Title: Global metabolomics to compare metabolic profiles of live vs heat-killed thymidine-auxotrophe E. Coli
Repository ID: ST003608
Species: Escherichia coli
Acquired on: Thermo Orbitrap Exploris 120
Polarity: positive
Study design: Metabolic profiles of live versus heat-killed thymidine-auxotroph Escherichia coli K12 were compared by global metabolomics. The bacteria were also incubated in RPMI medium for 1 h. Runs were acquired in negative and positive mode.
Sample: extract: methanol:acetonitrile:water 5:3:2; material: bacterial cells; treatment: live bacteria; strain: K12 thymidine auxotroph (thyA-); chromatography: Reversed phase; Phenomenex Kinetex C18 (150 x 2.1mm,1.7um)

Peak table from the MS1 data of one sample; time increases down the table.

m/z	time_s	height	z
127.075	112	4.0e4	-
293.136	112	3.4e4	-
314.850	112	3.2e4	-
398.903	112	3.0e4	-
184.986	113	6.0e5	1
90.009	113	4.0e5	-
345.227	113	2.6e5	1
299.053	113	4.9e4	-
131.035	113	4.7e4	-
174.021	113	4.2e4	-
176.954	113	4.2e4	-
249.957	113	3.6e4	-
167.986	113	3.2e4	-
156.991	113	3.8e5	-
127.112	113	1.4e5	-
309.227	113	9.4e4	-
109.524	113	8.9e4	-
125.964	113	7.8e4	-
140.996	113	6.5e4	-
145.122	113	6.1e4	-
217.957	113	4.3e4	-
142.123	113	4.1e4	-
211.133	113	3.8e4	-
170.961	113	3.7e4	-
163.133	113	4.4e5	1
130.533	113	4.2e5	-
109.101	113	3.0e5	-
139.988	113	3.0e5	-
141.983	113	1.4e5	-
331.209	113	8.1e4	-
295.249	113	4.2e4	-
221.190	113	4.2e4	-
313.929	113	3.4e4	-
154.994	113	3.2e4	-
101.096	113	3.0e4	-
318.887	113	1.0e5	-
213.983	113	6.8e4	-
230.175	113	5.4e4	-
243.196	113	5.3e4	-
251.125	113	4.5e4	-
467.277	113	3.8e4	-
202.016	113	3.7e4	-
182.496	113	3.6e4	-
117.530	113	3.1e4	-
131.023	113	3.1e4	-
253.141	113	3.0e4	-
184.986	114	5.9e5	-
167.999	114	1.3e5	-
207.159	114	1.2e5	-
224.988	114	8.0e4	-
107.071	114	7.0e4	-
313.237	114	6.7e4	-
212.164	114	6.5e4	-
320.887	114	4.6e4	-
261.465	114	4.2e4	-
119.514	114	3.9e4	-
271.227	114	3.9e4	-
142.991	114	3.5e4	-
330.916	114	3.4e4	-
101.012	114	2.9e4	-
367.209	114	4.0e5	1
91.505	114	1.9e5	-
229.141	114	8.4e4	-
371.240	114	7.5e4	-
411.304	114	7.4e4	-
251.161	114	6.8e4	-
390.285	114	6.4e4	-
91.006	114	5.5e4	-
153.127	114	3.4e4	-
170.488	114	3.4e4	-
143.107	114	3.1e4	-
493.293	114	2.9e4	-
327.217	114	3.5e5	1
118.528	114	3.3e5	-
111.519	114	2.9e5	-
112.520	114	2.5e5	-
349.258	114	1.6e5	1
331.248	114	7.4e4	-
485.288	114	5.3e4	-
223.130	114	3.9e4	-
78.999	114	3.3e4	-
293.999	114	2.9e4	-
184.485	114	1.2e5	-
233.078	114	7.4e4	-
183.078	114	6.1e4	-
182.154	114	3.8e4	-
448.291	114	3.3e4	-
288.175	114	2.9e4	-
90.507	115	6.0e5	-
130.522	115	2.2e5	-
213.185	115	1.2e5	-
353.145	115	7.3e4	-
268.063	115	6.4e4	-
165.991	115	5.5e4	-
201.185	115	3.4e4	-
179.064	115	3.0e4	-
107.020	115	2.9e4	-
113.017	115	3.7e5	-
119.014	115	2.4e5	-
186.131	115	1.1e5	-
181.996	115	1.1e5	-
205.017	115	7.5e4	-
239.125	115	3.8e4	-
216.196	115	3.2e4	-
227.128	115	2.9e4	-
376.233	115	2.9e4	-
219.196	115	7.5e4	-
200.164	115	5.4e4	-
253.177	115	4.2e4	-
222.146	115	3.3e4	-
125.530	115	2.9e4	-
225.148	115	2.9e4	-
346.222	115	2.9e4	-
295.152	116	6.8e4	-
309.264	116	3.7e4	-
318.191	116	3.1e4	-
383.204	116	3.1e4	-
184.986	116	5.0e5	-
226.180	116	3.8e5	1
244.191	116	3.6e5	1
266.173	116	1.8e5	-
384.296	116	6.1e4	-
229.216	116	4.3e4	-
163.991	116	3.6e4	-
96.515	116	3.2e4	-
290.269	116	1.4e5	-
175.169	116	9.4e4	-
511.303	116	8.0e4	1
354.932	116	7.9e4	-
316.285	116	5.9e4	-
380.227	116	5.3e4	-
131.035	116	4.6e4	-
389.251	116	4.2e4	-
367.269	116	4.0e4	-
215.983	116	3.7e4	-
199.133	116	3.2e4	-
223.988	116	5.4e5	-
174.957	116	1.3e5	-
369.264	116	8.7e4	-
301.285	116	7.6e4	-
230.106	116	6.5e4	-
367.173	116	5.9e4	-
339.289	116	5.2e4	-
133.033	116	4.8e4	-
157.159	116	3.8e4	-
261.465	116	3.4e4	-
387.274	117	5.9e5	1
405.285	117	4.3e5	1
422.311	117	2.8e5	1
216.141	117	1.9e5	-
450.343	117	6.4e4	-
250.619	117	6.1e4	-
269.211	117	5.0e4	-
249.221	117	3.9e4	-
211.169	117	5.9e4	-
272.258	117	5.1e4	-
311.221	117	5.0e4	-
251.619	117	3.3e4	-
430.840	117	3.1e4	-
186.222	117	2.1e5	-
379.724	117	9.8e4	-
365.193	117	4.4e4	-
288.253	117	4.1e4	-
245.211	117	1.6e5	1
408.223	117	3.0e4	-
227.201	118	2.7e5	1
533.285	118	4.5e4	-
362.217	118	4.1e4	-
131.022	118	3.2e4	-
343.296	118	4.4e5	1
267.193	118	9.1e4	-
237.146	118	6.4e4	-
133.033	118	3.2e4	-
288.290	118	3.0e4	-
112.021	118	2.9e4	-
215.164	118	9.1e4	-
197.154	118	7.8e4	-
365.278	118	5.0e4	-
179.143	118	4.2e4	-
99.081	118	4.1e4	-
362.853	118	3.2e4	-
214.180	118	1.4e5	-
236.162	118	1.1e5	-
334.186	118	4.5e4	-
173.154	118	3.2e4	-
339.141	118	2.9e4	-
230.248	119	5.4e5	1
227.164	119	6.5e4	-
410.238	119	4.7e4	-
293.211	119	3.7e4	-
381.188	119	3.5e4	-
447.293	119	3.3e4	-
331.916	119	2.9e4	-
255.159	119	2.9e4	-
163.112	119	3.1e5	1
371.316	119	2.8e5	-
442.338	119	9.1e4	-
346.259	119	3.2e4	-
151.112	119	2.9e4	-
311.146	119	4.8e4	-
